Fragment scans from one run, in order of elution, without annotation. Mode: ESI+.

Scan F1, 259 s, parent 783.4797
m/e;Relative
114.0899;0.114
118.0847;0.049
142.0846;0.107
160.0953;0.334
233.1526;1.000
234.1559;0.154
392.2426;0.185
393.2460;0.041

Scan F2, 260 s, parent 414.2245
m/e;Relative
72.0800;0.013
123.0795;0.025
135.0790;0.018
137.0947;0.015
147.1184;0.014
182.0776;0.304
183.0793;0.019
184.0858;0.014
234.1598;0.012
253.1214;0.014
255.1335;0.260
273.1460;0.030
412.2081;0.164
414.2251;1.000

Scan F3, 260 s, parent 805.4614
m/e;Relative
101.0587;0.045
123.0784;0.061
142.0866;0.113
151.0357;0.162
160.0963;0.055
165.0895;0.045
182.0778;0.068
231.1337;0.059
233.1539;0.057
382.1507;0.210
412.2087;0.245
413.2097;0.166
414.2234;1.000
415.1940;0.050
415.2292;0.281
417.2151;0.085
418.2126;0.053
448.1861;0.048
461.0967;0.045
479.2304;0.051
789.2661;0.057
790.2629;0.049

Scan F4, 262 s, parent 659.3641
m/e;Relative
163.1476;0.078
183.1734;0.087
207.1369;0.045
209.1528;0.285
233.1515;0.054
235.1694;0.058
249.1484;0.048
251.1630;0.089
263.1643;0.051
267.1599;0.121
269.1744;1.000
270.1765;0.181
279.1575;0.068
297.1685;0.129
315.1801;0.318
316.1829;0.050
333.2034;0.107

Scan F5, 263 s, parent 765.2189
m/e;Relative
151.0375;0.574
152.0411;0.051
215.0692;0.115
233.0798;1.000
234.0833;0.130
255.0617;0.262
256.0657;0.044
381.1880;0.369
382.1896;0.058
383.1139;0.048
412.2102;0.133

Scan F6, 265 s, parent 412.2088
m/e;Relative
131.0838;0.018
133.0268;0.016
182.0772;0.344
183.0806;0.027
253.1198;0.025
271.1292;0.025
412.2093;1.000

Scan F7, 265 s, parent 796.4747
m/e;Relative
133.0267;0.043
160.0953;0.085
231.1368;0.334
232.1403;0.052
390.2271;0.230
391.2304;0.057
412.2090;1.000

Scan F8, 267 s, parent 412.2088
m/e;Relative
131.0840;0.026
133.0273;0.026
182.0772;0.391
183.0806;0.030
253.1195;0.027
271.1307;0.030
412.2092;1.000

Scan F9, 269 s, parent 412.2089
m/e;Relative
109.1018;0.023
123.0403;0.030
123.0769;0.042
131.0865;0.033
133.0281;0.026
143.0803;0.022
145.0985;0.027
151.0397;0.034
182.0776;0.366
183.0788;0.027
253.1202;0.023
271.1316;0.024
287.1634;0.103
289.1788;0.031
305.1743;0.028
331.1517;0.036
333.1705;0.038
334.1686;0.029
357.1323;0.031
359.1491;0.082
360.1498;0.029
412.2099;1.000

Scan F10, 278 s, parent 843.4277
m/e;Relative
72.0811;0.078
114.0894;0.722
118.0866;0.218
123.0396;0.087
142.0841;0.818
160.0956;1.000
161.0977;0.103
209.0756;0.101
219.1368;0.378
229.1215;0.228
247.1311;0.179
373.1271;0.163
378.1912;0.081
383.2058;0.083
406.2218;0.850
407.2236;0.184
420.1997;0.614
421.2061;0.170
422.2095;0.082
438.2123;0.218
469.3531;0.073
481.2432;0.096

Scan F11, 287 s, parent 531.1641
m/e;Relative
123.0405;0.224
123.0794;0.149
211.0937;0.075
255.1202;0.083
419.0394;0.654
420.0445;0.125
437.0457;0.082
443.0728;0.128
447.0709;0.080
447.2462;0.534
448.2448;0.096
461.0845;0.168
462.0888;0.086
489.1167;0.281
489.1479;0.250
490.1214;0.118
504.3029;0.967
505.3075;0.189
506.3086;0.087
513.1577;0.080
529.2610;0.074
531.1651;1.000

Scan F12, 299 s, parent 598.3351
m/e;Relative
271.1282;0.025
430.2204;0.021
439.2450;0.277
440.2489;0.074
598.3356;1.000

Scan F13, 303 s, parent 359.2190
m/e;Relative
299.0543;0.030
300.0644;0.029
301.0709;0.106
302.0742;0.030
313.0692;0.091
315.0833;0.042
315.2302;0.076
327.0855;0.690
328.0883;0.173
329.0885;0.037
342.1092;0.130
357.1330;0.665
359.2199;1.000

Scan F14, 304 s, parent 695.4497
m/e;Relative
121.0614;0.048
123.0403;0.112
123.0797;0.046
151.0361;0.043
165.0497;0.044
177.0901;0.046
193.0849;0.048
197.0784;0.052
209.0750;0.063
231.1355;0.155
249.1068;0.050
279.1245;0.047
295.1491;0.046
341.1550;0.050
357.1447;0.064
359.2179;1.000
360.2246;0.226
361.2317;0.097
363.1811;0.054

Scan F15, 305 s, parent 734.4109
m/e;Relative
114.0883;0.097
123.0390;0.045
131.0833;0.212
133.0274;0.177
137.0549;0.051
142.0840;0.088
145.0992;0.089
149.0572;0.072
160.0945;0.201
161.0590;0.112
175.0735;0.060
181.0825;0.042
187.1467;0.089
189.0908;0.041
195.1120;0.059
213.1260;0.102
229.1221;0.042
231.1365;1.000
232.1396;0.214
390.2263;0.248
391.2315;0.080

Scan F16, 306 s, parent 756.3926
m/e;Relative
113.0570;0.106
123.0428;0.151
137.0557;0.252
182.0861;0.083
197.0782;0.167
209.0748;0.157
223.0914;0.097
231.1403;0.093
237.1095;0.100
251.0896;0.106
253.1025;0.104
255.1197;0.135
325.1640;0.084
367.1751;0.161
397.1820;0.108
411.2020;0.083
412.2073;0.292
413.2143;0.104
415.1953;0.087
558.2251;0.211
694.4108;0.120
756.3927;1.000

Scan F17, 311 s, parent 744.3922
m/e;Relative
121.0600;0.055
123.0403;0.165
133.0277;0.072
137.0555;0.057
181.0829;0.084
182.0782;0.048
195.1005;0.093
209.0763;0.062
231.1351;0.081
237.1100;0.050
255.1163;0.071
329.1589;0.054
355.1734;0.066
412.2091;0.711
413.2099;0.244
414.2156;0.051
430.2213;0.188
431.2246;0.051
654.4012;0.057
741.3693;0.091
742.3798;0.200
744.3950;1.000

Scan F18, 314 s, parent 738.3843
m/e;Relative
114.0878;0.037
131.0849;0.032
133.0264;0.028
149.0576;0.034
160.0955;0.046
182.0775;0.061
231.1370;0.159
253.1215;0.028
349.1624;0.057
412.2090;0.679
413.2122;0.164
414.2164;0.033
430.2208;0.065
738.3840;1.000

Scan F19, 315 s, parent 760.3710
m/e;Relative
385.1136;0.056
386.1248;0.095
468.2391;0.359
469.2432;0.125
470.2406;0.040
512.2277;1.000
513.2313;0.277
514.2342;0.055
758.4103;0.137
760.3695;0.514

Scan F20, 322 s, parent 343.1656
m/e;Relative
106.0636;0.606
107.0663;0.049
132.0415;0.117
150.0532;1.000
151.0573;0.053
209.0778;0.051

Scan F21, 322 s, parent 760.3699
m/e;Relative
123.0402;0.183
131.0843;0.095
137.0556;0.297
181.0807;0.093
197.0764;0.115
209.0734;0.118
223.0925;0.124
231.1355;0.208
253.1029;0.088
255.1187;0.127
267.1178;0.164
327.1399;0.099
329.1580;0.101
353.1521;0.090
386.1211;0.167
421.2104;0.284
468.2380;0.467
469.2407;0.150
512.2274;1.000
513.2314;0.276
575.2313;0.120
760.3723;0.493

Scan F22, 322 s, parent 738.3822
m/e;Relative
114.0907;0.042
123.0390;0.061
131.0829;0.066
137.0548;0.053
182.0756;0.093
209.0768;0.052
231.1341;0.091
232.1396;0.043
253.1129;0.042
255.1170;0.042
267.1202;0.042
323.1473;0.056
337.1563;0.040
339.1369;0.047
341.1568;0.059
412.2091;1.000
413.2121;0.195
421.2120;0.106
422.2150;0.053
738.3841;0.820

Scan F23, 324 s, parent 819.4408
m/e;Relative
123.0399;0.034
123.0776;0.014
137.0567;0.018
160.0906;0.014
181.0848;0.015
182.0773;0.033
231.1368;0.021
255.1204;0.015
271.1269;0.019
412.2058;0.037
421.2149;0.015
430.2188;0.338
431.2234;0.091
432.2263;0.016
439.3368;0.017
819.4410;1.000

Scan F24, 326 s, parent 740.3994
m/e;Relative
123.0409;0.024
182.0776;0.046
253.1203;0.030
351.1778;0.034
412.2090;0.491
413.2112;0.114
414.2143;0.021
430.2172;0.038
581.3105;0.031
740.3994;1.000

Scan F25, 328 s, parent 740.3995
m/e;Relative
123.0411;0.069
123.0786;0.044
137.0564;0.071
182.0772;0.055
195.0940;0.044
237.1090;0.056
255.1175;0.047
346.2715;0.220
347.2741;0.142
349.2025;0.044
351.1451;0.046
351.1762;0.093
353.1574;0.096
412.2107;0.612
413.1118;0.157
413.2112;0.157
414.1194;0.046
415.1126;0.146
430.2213;0.073
737.5056;0.102
738.5090;0.061
740.3986;1.000

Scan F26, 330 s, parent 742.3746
m/e;Relative
123.0410;0.113
123.0797;0.203
137.0564;0.258
181.0829;0.118
195.0963;0.168
197.0776;0.203
209.0782;0.139
221.1137;0.121
223.0895;0.189
231.1401;0.119
251.1250;0.118
386.1252;0.277
411.1975;0.125
412.2073;0.823
413.2131;0.263
468.2356;0.272
469.2428;0.141
512.2265;0.283
739.4241;0.121
739.5046;0.328
740.4225;0.146
742.3639;1.000

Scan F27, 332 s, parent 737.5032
m/e;Relative
114.0888;0.135
123.0395;0.072
123.0769;0.043
131.0849;0.059
133.0268;0.052
137.0563;0.043
142.0838;0.147
160.0948;0.169
161.0567;0.046
175.0751;0.061
187.1472;0.052
211.0894;0.040
231.1358;0.260
232.1392;0.086
237.1072;0.060
253.1200;0.060
255.1136;0.042
412.2090;1.000
413.2156;0.076
479.3327;0.083
737.5021;0.558

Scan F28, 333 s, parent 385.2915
m/e;Relative
173.0578;0.188
187.0751;0.052
200.0804;0.073
201.0888;0.095
213.0903;0.410
214.0937;0.057
227.1068;0.050
229.0859;0.144
239.0671;0.062
241.0844;0.070
254.0958;0.057
255.0986;0.052
255.1156;0.049
257.0803;0.249
258.0830;0.060
313.1783;0.051
321.1837;0.333
322.1871;0.090
339.1940;0.319
340.1976;0.117
341.1723;0.065
385.2912;1.000

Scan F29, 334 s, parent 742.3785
m/e;Relative
182.0777;0.058
351.1768;0.050
412.2083;1.000
413.2105;0.223
414.2143;0.052
740.3995;0.560

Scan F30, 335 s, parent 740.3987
m/e;Relative
123.0403;0.085
182.0780;0.084
351.1774;0.043
412.2096;1.000
413.2126;0.260
414.2156;0.041
740.3994;0.621

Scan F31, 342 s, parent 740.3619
m/e;Relative
123.0404;0.208
123.0778;0.109
137.0552;0.162
151.0749;0.107
181.0833;0.143
182.0784;0.103
193.0820;0.080
197.0755;0.124
209.0789;0.087
223.0979;0.079
251.1239;0.097
311.1468;0.086
323.1418;0.075
325.1624;0.118
329.1505;0.150
339.1348;0.090
367.1699;0.097
379.1767;0.081
381.1876;0.115
412.2078;1.000
413.2109;0.289
740.3638;0.689

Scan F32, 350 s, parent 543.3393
m/e;Relative
123.0405;0.048
137.0529;0.041
179.1031;0.036
181.0841;0.036
195.0997;0.051
209.0785;0.043
237.1082;0.070
251.1259;0.033
295.1139;0.035
407.2400;0.801
408.2412;0.200
409.2417;0.078
487.2744;0.076
543.3397;1.000

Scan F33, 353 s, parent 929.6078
m/e;Relative
474.2802;0.492
475.2851;0.172
476.2975;1.000
477.3008;0.270
478.3044;0.083

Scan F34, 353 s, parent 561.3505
m/e;Relative
93.0703;0.097
123.0409;0.238
123.0811;0.116
137.0543;0.086
165.0551;0.116
179.0689;0.126
181.0825;0.089
195.0986;0.157
197.0793;0.108
209.0789;0.136
236.1279;0.139
281.1365;0.106
295.1393;0.087
297.1255;0.085
309.1331;0.095
311.1447;0.086
313.1285;0.102
503.3766;0.087
505.2947;0.086
559.3033;0.158
559.3958;0.212
561.3508;1.000

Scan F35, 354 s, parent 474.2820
m/e;Relative
99.0419;0.022
113.0585;0.025
121.0633;0.022
121.1018;0.039
123.0388;0.036
123.0780;0.051
139.0721;0.022
140.0785;0.021
176.1044;0.023
179.0672;0.027
197.0769;0.035
207.1016;0.027
223.0968;0.020
250.1058;0.035
255.1230;0.025
277.1447;0.021
281.1335;0.021
346.1573;0.021
418.2197;0.094
419.2198;0.030
420.2376;0.032
474.2816;1.000

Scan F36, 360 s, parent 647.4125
m/e;Relative
123.0386;0.179
123.0783;0.077
179.1038;0.068
181.0832;0.130
195.0958;0.068
197.0744;0.092
255.1209;0.142
267.1148;0.090
319.2240;0.554
320.2268;0.075
321.2392;0.559
322.2403;0.087
325.1659;0.076
329.1595;0.113
341.1554;0.118
349.1603;0.896
350.1636;0.113
351.1779;0.389
352.1798;0.118
369.1908;0.079
645.4692;0.068
647.4147;1.000

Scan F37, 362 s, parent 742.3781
m/e;Relative
123.0393;0.286
137.0569;0.166
181.0831;0.112
182.0772;0.078
195.0982;0.137
197.0764;0.080
209.0771;0.240
211.0917;0.081
221.1147;0.081
223.0922;0.117
237.1067;0.099
253.1041;0.129
255.1189;0.147
295.1478;0.110
325.1593;0.080
367.1719;0.088
381.1906;0.160
385.1826;0.117
397.1811;0.093
412.2087;1.000
413.2121;0.317
742.3770;0.705

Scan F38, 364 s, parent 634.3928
m/e;Relative
105.0323;0.171
123.0416;0.129
165.0861;0.133
177.0848;0.141
181.0826;0.151
197.0759;0.156
209.0752;0.211
223.0913;0.141
237.1061;0.240
255.1183;0.184
271.1167;0.133
281.1344;0.120
295.1172;0.124
295.1495;0.179
329.1585;0.384
335.1836;0.148
337.1631;0.139
353.1585;0.151
355.1722;0.250
385.1670;0.215
631.4535;0.132
634.3903;1.000

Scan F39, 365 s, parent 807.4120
m/e;Relative
151.0376;0.476
152.0406;0.044
245.0439;0.199
263.0544;1.000
264.0582;0.143
639.3688;0.109
640.3726;0.041
657.3800;0.191
658.3822;0.079

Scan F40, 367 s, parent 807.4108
m/e;Relative
123.0403;0.075
123.0788;0.046
137.0553;0.052
151.0375;0.537
152.0419;0.055
245.0437;0.258
263.0543;1.000
264.0556;0.115
265.0578;0.041
639.3710;0.101
640.3734;0.041
657.3785;0.192
658.3851;0.070

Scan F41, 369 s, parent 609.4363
m/e;Relative
81.0695;0.519
97.0634;0.511
97.1003;0.449
109.1005;0.696
119.0842;0.472
123.0400;0.847
123.1139;0.440
133.0992;0.610
137.0562;0.646
147.1147;0.424
163.1456;0.525
165.1258;0.534
179.1035;0.408
181.0812;0.440
209.0768;0.495
209.1875;1.000
245.2255;0.663
251.1267;0.470
255.1949;0.588
256.2006;0.483
263.2376;0.668
552.3188;0.747

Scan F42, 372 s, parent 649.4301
m/e;Relative
123.0405;0.089
193.0843;0.048
197.0774;0.049
255.1196;0.046
321.2405;0.495
322.2417;0.086
329.1527;0.043
351.1783;1.000
352.1796;0.187
353.1866;0.050
647.3343;0.041
649.4304;0.792

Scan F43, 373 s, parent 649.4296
m/e;Relative
123.0385;0.122
137.0557;0.081
181.0843;0.078
193.0816;0.094
237.1090;0.097
255.1173;0.106
297.1597;0.075
299.1692;0.087
317.1811;0.078
321.2376;0.353
322.2377;0.062
323.1481;0.070
329.1555;0.094
343.1643;0.132
345.1824;0.100
351.1785;1.000
352.1766;0.152
361.1794;0.092
369.1906;0.108
389.1708;0.143
647.4031;0.083
649.4288;0.581

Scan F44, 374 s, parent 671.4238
m/e;Relative
151.0736;0.016
360.2141;0.382
361.2166;0.086
407.2400;0.394
408.2428;0.099
615.3597;0.048
669.4084;0.019
671.4243;1.000

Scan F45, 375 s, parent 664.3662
m/e;Relative
123.0405;0.455
137.0556;0.300
151.0731;0.207
181.0824;0.214
195.0983;0.221
197.0757;0.277
209.0762;0.222
237.1083;0.189
266.1481;0.192
293.1362;0.486
307.1508;0.575
309.1642;0.358
315.1684;0.188
317.1822;0.464
345.1801;1.000
375.1854;0.286
389.1713;0.480
401.2463;0.249
407.2411;0.649
421.2183;0.260
445.2314;0.183
449.2615;0.302

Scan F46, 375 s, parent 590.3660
m/e;Relative
123.0396;0.219
137.0542;0.141
151.0710;0.158
181.0818;0.141
195.0984;0.106
197.0760;0.101
211.0955;0.082
251.0859;0.065
251.1221;0.063
255.1195;0.132
266.1450;0.131
269.1361;0.081
279.1236;0.087
279.1555;1.000
280.1576;0.123
295.1481;0.063
329.1575;0.153
407.2390;0.233
408.2418;0.073
587.4276;0.140
588.3891;0.118
590.3676;0.898

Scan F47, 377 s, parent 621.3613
m/e;Relative
111.0785;0.006
123.0401;0.007
137.0568;0.009
181.0816;0.010
195.0971;0.008
209.0770;0.006
237.1105;0.007
331.9554;0.008
477.9929;0.008
519.2927;0.051
520.2971;0.013
521.3063;0.065
522.3127;0.012
540.0045;0.021
558.0151;0.011
565.3002;0.026
566.3038;0.009
618.3586;0.010
618.4818;0.008
619.3684;0.009
619.4323;0.016
621.3610;1.000

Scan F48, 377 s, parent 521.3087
m/e;Relative
123.0413;0.055
123.0785;0.041
138.0626;0.025
153.0516;0.022
169.0458;0.029
195.0677;0.030
213.0746;0.027
237.1064;0.023
241.0712;0.049
251.1255;0.021
263.1257;0.022
297.1315;0.022
331.1531;0.029
393.1863;0.035
465.2471;0.077
466.2505;0.044
467.2598;0.150
468.2660;0.052
519.2966;0.022
519.3958;0.053
519.4876;0.023
521.3091;1.000

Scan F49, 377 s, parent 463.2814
m/e;Relative
85.0640;0.021
123.0404;0.023
123.0766;0.020
181.0826;0.027
237.1086;0.023
355.2231;0.465
356.2266;0.096
461.3584;0.032
463.2817;1.000

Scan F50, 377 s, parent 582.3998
m/e;Relative
136.0744;0.076
169.0484;0.202
202.1214;0.148
203.1064;0.085
204.1372;0.247
220.1322;0.089
230.1168;0.773
231.1197;0.120
232.1319;1.000
233.1355;0.158
248.1272;0.250
258.1117;0.185
260.1264;0.123
276.1223;0.797
277.1260;0.118
278.1366;0.100
294.1329;0.277
304.1172;0.424
305.1212;0.073
322.1277;0.523
323.1329;0.099
378.1929;0.084

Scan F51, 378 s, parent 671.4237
m/e;Relative
123.0396;0.059
131.0850;0.044
133.0269;0.041
137.0556;0.057
183.0625;0.041
209.0768;0.048
223.0931;0.054
231.1386;0.079
253.1027;0.040
360.2127;0.640
361.2168;0.097
375.1904;0.054
376.1929;0.093
407.2406;0.938
408.2457;0.243
443.2025;0.089
449.2682;0.108
450.2666;0.184
451.2687;0.057
524.3391;0.042
604.3856;0.046
671.4256;1.000

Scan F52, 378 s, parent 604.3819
m/e;Relative
546.3040;0.039
548.3190;0.082
549.3215;0.026
602.3666;0.398
604.3820;1.000

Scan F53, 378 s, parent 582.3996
m/e;Relative
169.0473;0.128
179.0325;0.363
202.1210;0.117
204.1361;0.167
230.1163;1.000
231.1191;0.168
232.1321;0.595
233.1345;0.085
248.1270;0.165
258.1109;0.114
260.0898;0.152
260.1269;0.082
274.1060;0.139
276.1221;0.656
277.1269;0.119
294.1326;0.136
302.1017;0.660
303.1043;0.154
304.1169;0.292
320.1128;0.092
322.1284;0.305
332.1850;0.131

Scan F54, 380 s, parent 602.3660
m/e;Relative
123.0396;0.030
137.0555;0.018
181.0819;0.028
195.0958;0.017
197.0765;0.019
209.0792;0.025
237.0893;0.027
251.1045;0.025
255.1192;0.029
266.1500;0.015
279.0995;0.015
279.1564;0.034
329.1555;0.025
353.1751;0.035
472.2253;0.018
474.2471;0.018
502.3132;0.016
546.3050;0.128
547.3047;0.043
548.3188;0.076
549.3202;0.023
602.3658;1.000

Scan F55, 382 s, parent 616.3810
m/e;Relative
137.0567;0.007
181.0820;0.005
209.0767;0.005
329.1559;0.006
486.2467;0.009
504.2563;0.008
560.3206;0.076
561.3215;0.018
562.3317;0.025
563.3386;0.009
616.3820;1.000

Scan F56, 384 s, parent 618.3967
m/e;Relative
369.1698;0.016
560.3154;0.028
561.3225;0.015
562.3348;0.076
563.3386;0.020
616.3826;0.303
618.3968;1.000

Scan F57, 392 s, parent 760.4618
m/e;Relative
123.0404;0.044
137.0546;0.032
179.0666;0.023
184.0726;0.049
193.0824;0.027
195.0980;0.034
197.0790;0.027
209.0769;0.029
237.1083;0.026
255.1191;0.027
267.1198;0.032
329.1591;0.036
341.1577;0.023
369.1867;0.028
385.1833;0.031
387.1999;0.028
397.1892;0.024
658.3878;0.038
660.4083;0.027
704.3972;0.072
705.3965;0.029
760.4625;1.000

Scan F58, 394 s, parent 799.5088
m/e;Relative
123.0393;0.024
181.0833;0.024
209.0794;0.023
253.1019;0.016
255.1203;0.018
267.1181;0.016
279.1578;0.093
280.1574;0.016
295.1494;0.013
360.2133;0.023
407.2392;0.043
408.2461;0.013
488.2927;0.022
503.2754;0.017
504.2793;0.018
578.3515;0.021
663.4080;0.105
664.4056;0.046
743.4423;0.032
744.4564;0.015
797.4931;0.030
799.5093;1.000

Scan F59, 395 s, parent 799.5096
m/e;Relative
123.0402;0.019
151.0708;0.036
219.1233;0.028
279.1554;0.083
360.2162;0.020
407.2399;0.350
408.2430;0.073
488.2982;0.307
489.3019;0.075
663.4083;0.126
664.4161;0.046
799.5097;1.000

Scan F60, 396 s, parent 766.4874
m/e;Relative
123.0391;0.098
137.0549;0.067
181.0834;0.055
193.0837;0.072
195.0951;0.084
197.0774;0.084
209.0807;0.065
237.1081;0.054
251.1268;0.069
267.1237;0.046
279.1535;0.055
325.1670;0.079
348.1419;0.051
351.1390;0.056
376.1365;0.099
394.1540;0.063
407.2038;0.048
607.3975;0.203
608.3976;0.076
763.4756;0.078
764.4702;0.050
766.4869;1.000

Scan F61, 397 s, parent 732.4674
m/e;Relative
602.3301;0.008
676.4041;0.054
677.4078;0.020
730.4525;0.078
732.4677;1.000

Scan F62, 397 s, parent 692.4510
m/e;Relative
123.0390;0.064
137.0569;0.036
179.1019;0.023
181.0833;0.043
182.0779;0.040
195.0967;0.030
209.0788;0.034
211.0921;0.023
237.1094;0.024
253.1173;0.044
255.1206;0.036
329.1565;0.042
339.1078;0.032
355.1726;0.026
383.2201;0.195
384.2255;0.040
412.2105;0.324
413.2138;0.063
533.3632;0.100
534.3626;0.028
690.4437;0.044
692.4515;1.000

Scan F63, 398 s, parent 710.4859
m/e;Relative
256.1324;0.159
284.1276;0.732
285.1305;0.133
286.1433;0.393
302.1388;0.670
303.1408;0.127
304.1529;0.190
312.1232;0.253
314.1389;0.216
330.1340;1.000
331.1368;0.202
332.1473;0.173
348.1444;0.660
358.1286;0.267
358.2022;0.182
374.1236;0.131
376.1398;0.837
377.1422;0.187
386.1960;0.435
394.1498;0.210
404.2080;0.262
450.2137;0.176

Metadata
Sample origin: Tausonia pullulans
Instrument: impact HD
Preparation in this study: Fungi grown on Cheerios-based solid medium, extracted, and analysed by LC-MS/MS on a Bruker impact HD QTOF.
Material: fungal culture extract
Medium: Cheerios-based medium
Data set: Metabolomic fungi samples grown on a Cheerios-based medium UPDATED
